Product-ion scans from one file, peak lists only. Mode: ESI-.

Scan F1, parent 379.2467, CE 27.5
{297.243, 999} {379.247, 144} {59.014, 132} {319.225, 37} {317.210, 32} {61.988, 24} {298.247, 22} {279.232, 18} {363.215, 16}

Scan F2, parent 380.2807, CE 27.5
{59.014, 999} {320.260, 11}

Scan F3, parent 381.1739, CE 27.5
{116.929, 999} {381.174, 688} {99.926, 562} {115.921, 307} {100.934, 64} {117.929, 21} {369.174, 14} {84.939, 11} {100.927, 10}

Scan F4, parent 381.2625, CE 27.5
{299.259, 999} {253.254, 714} {219.176, 67} {149.097, 63} {99.926, 48} {251.238, 48} {163.113, 32} {281.248, 20} {205.160, 18} {80.917, 17} {225.222, 17}

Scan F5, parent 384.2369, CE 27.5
{61.988, 999} {384.237, 277} {299.260, 202} {253.253, 184} {84.009, 152} {82.954, 46} {379.295, 13} {155.127, 12} {251.057, 12} {59.014, 11} {82.960, 11} {83.025, 10} {114.139, 10}

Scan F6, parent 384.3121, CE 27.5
{59.014, 999} {324.293, 10}

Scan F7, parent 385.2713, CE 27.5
{61.988, 999} {59.014, 24}

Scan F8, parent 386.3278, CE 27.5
{59.014, 999}

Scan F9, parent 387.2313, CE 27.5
{59.014, 999} {201.977, 583} {227.017, 551} {116.929, 518} {61.074, 476} {53.028, 460}

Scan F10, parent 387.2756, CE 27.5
{59.014, 999}

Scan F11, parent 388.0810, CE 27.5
{146.061, 999} {172.040, 602} {334.095, 131} {388.079, 112} {190.052, 61} {61.988, 51} {72.993, 22} {144.045, 22} {59.014, 19} {91.030, 12} {188.036, 12} {265.263, 12} {296.314, 12} {352.098, 12}

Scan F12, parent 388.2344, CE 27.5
{61.988, 999}

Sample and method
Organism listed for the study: Zea mays
Acquired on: Q Exactive
Project: Reference metabolome of Zea mays, several tissues, redundant spectra removed
